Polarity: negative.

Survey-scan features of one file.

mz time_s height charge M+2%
540.056 57 2.4e2 - -
115.005 57 1.8e2 - -
602.152 57 6.1e1 - -
490.999 57 5.3e1 - -
904.050 58 6.1e1 - -
280.036 58 5.0e1 - -
488.998 58 1.7e2 - -
316.745 58 1.0e2 - -
577.991 58 8.1e1 - -
165.911 58 4.7e1 - -
678.938 58 4.7e1 - -
211.908 58 4.5e1 - -
133.016 59 1.8e2 - -
523.969 61 2.1e2 - -
525.971 61 6.7e1 - -
524.965 61 4.4e1 - -
612.962 61 4.1e1 - -
606.083 61 5.1e1 - -
566.057 62 7.6e1 - -
659.892 62 5.5e1 - -
535.049 62 4.6e1 - -
503.167 69 4.2e1 - -
344.036 73 6.9e1 - -
272.091 74 5.6e1 - -
733.084 74 4.8e1 - -
391.043 75 7.0e1 1 -
175.027 75 5.0e1 - -
605.207 79 4.1e1 - -
468.005 80 4.3e1 - -
337.086 81 9.0e1 - -
786.026 82 6.6e1 - -
787.031 82 8.8e1 - -
786.043 82 7.7e1 - -
755.034 82 5.5e1 - -
755.022 83 5.1e1 1 -
360.027 84 2.9e2 - -
259.019 84 4.4e1 - -
359.030 85 3.4e2 - -
360.019 85 3.0e2 - -
787.040 85 6.8e1 - -
703.070 86 5.4e1 - -
344.035 86 1.2e2 - -
456.957 87 4.3e1 - -
137.011 87 4.2e1 - -
128.037 88 6.3e1 - -
668.081 88 4.5e1 1 -
306.078 88 5.5e2 1 -
272.092 88 1.7e2 - -
666.080 88 1.5e2 - -
254.081 88 1.1e2 - -
210.090 88 6.9e1 - -
733.084 89 1.7e2 1 36
1054.175 89 7.9e1 1 48
457.967 89 6.8e1 - -
338.073 89 4.2e1 - -
143.048 89 7.1e1 - -
288.070 89 6.1e1 - -
748.042 90 9.9e1 1 -
1084.181 91 1.7e2 1 35
799.072 92 5.0e1 - -
1051.164 92 8.0e1 1 -
818.037 92 4.2e1 - -
540.059 93 2.5e2 1 -
332.019 93 4.8e1 - -
486.966 94 4.2e1 - -
436.048 97 1.4e2 - -
801.038 98 5.5e1 - -
392.045 98 4.3e1 - -
787.032 99 9.5e1 1 -
259.015 100 8.7e1 - -
786.043 100 8.3e1 - -
771.034 101 4.8e1 - -
747.077 101 5.8e1 - -
769.066 101 5.5e1 - -
358.019 102 2.2e3 - -
785.037 102 3.0e2 1 -
359.034 102 5.0e2 - -
360.028 102 4.2e2 - -
800.000 102 1.3e2 - -
259.020 102 8.5e1 - -
195.037 104 4.5e1 - -
388.023 104 3.4e3 - -
468.000 104 1.4e2 - -
1190.060 104 1.1e2 1 -
1219.050 104 8.8e1 - -
274.995 104 7.0e1 - -
146.033 104 5.1e1 - -
556.965 104 5.0e1 - -
389.041 105 1.4e3 - -
390.038 105 1.2e3 - -
815.046 105 5.0e2 1 -
830.003 105 2.5e2 1 30
391.047 105 1.9e2 - -
777.086 105 1.4e2 - -
1220.071 105 1.2e2 1 56
799.069 105 1.1e2 - -
392.040 105 8.5e1 - -
135.972 105 4.8e1 - -
388.509 105 4.5e1 - -
778.100 105 4.3e1 - -
259.017 105 1.1e2 - -
332.017 105 8.3e1 - -
818.044 105 4.9e1 - -
750.052 105 4.3e1 1 -
402.058 110 7.6e1 - -
330.125 110 7.3e1 - -
390.052 112 8.8e1 - -
763.224 112 1.9e2 1 46
612.153 114 1.0e2 - -
613.148 114 4.3e1 - -
665.071 114 4.2e1 - -
404.074 116 4.9e1 - -
515.164 118 1.2e2 - -
645.194 118 8.8e1 - -
763.223 119 1.8e2 1 -
450.058 121 1.2e3 1 17
386.063 121 5.8e1 - -
647.214 121 1.7e2 1 -
685.189 124 7.7e1 1 -
645.199 125 5.6e1 - -
403.060 127 2.9e2 - -
402.051 127 1.5e3 - -
404.056 127 2.1e2 1 -
388.039 129 4.9e1 - -
404.063 131 4.8e1 - -
303.074 133 4.9e1 - -
376.056 136 8.5e1 - -
783.056 136 4.1e2 1 33
799.015 136 3.1e2 - -
767.082 136 3.1e2 1 -
800.013 136 2.7e2 - -
718.054 136 2.0e2 1 25
1178.068 136 6.7e1 1 -
1144.087 136 6.3e1 - -
372.000 137 4.0e3 - -
452.004 137 1.8e3 1 15
1172.075 137 9.1e2 1 53
1171.071 137 6.0e2 - -
130.034 137 3.6e2 - -
274.994 137 2.4e2 - -
827.057 137 1.3e2 - -
531.966 137 9.5e1 - -
877.975 137 8.9e1 - -
878.983 137 8.9e1 - -
209.994 137 7.6e1 - -
796.022 137 7.4e1 - -
194.015 137 7.3e1 - -
1515.172 137 4.8e1 - -
373.028 138 3.1e3 - -
374.030 138 2.9e3 1 -
372.635 138 2.1e3 - -
745.098 138 1.9e3 1 25
372.496 138 1.9e3 - -
825.059 138 4.2e2 - -
259.014 138 4.1e2 - -
665.142 138 3.9e2 1 23
241.005 138 1.7e2 - -
1118.163 138 1.6e2 - -
290.988 138 1.5e2 - -
1142.115 138 1.4e2 1 -
195.038 138 1.1e2 - -
373.270 138 1.1e2 - -
227.027 138 9.8e1 - -
790.162 138 9.1e1 1 -
374.604 138 8.2e1 - -
292.094 138 7.3e1 - -
1544.141 138 5.8e1 - -
1546.124 138 5.8e1 1 -
794.020 138 5.4e1 - -
260.022 138 4.5e1 - -
798.011 138 1.0e3 - -
769.065 138 3.7e2 1 -
801.014 138 1.3e2 - -
195.035 138 1.1e2 - -
896.985 138 8.5e1 - -
534.105 138 7.5e1 - -
802.029 138 4.9e1 - -
1282.231 139 1.1e2 - -
248.852 139 7.7e1 - -
909.182 139 1.8e2 - -
442.979 140 4.4e1 - -
470.964 140 1.6e2 - -
536.122 140 1.0e2 - -
137.010 140 4.9e1 - -
137.013 142 4.6e1 - -
418.092 143 1.7e2 1 -
464.072 144 1.4e3 - -
465.082 144 2.7e2 - -
224.056 145 3.7e2 - -
225.065 145 4.7e1 - -
208.063 146 1.0e2 - -
619.076 146 4.6e1 - -
342.098 147 4.8e2 - -
736.111 147 3.7e2 1 26
357.091 147 1.6e2 - -
395.016 147 9.7e1 - -
440.015 147 9.0e1 - -
101.025 147 4.4e1 - -
343.097 147 2.3e2 - -
698.084 147 5.4e1 - -
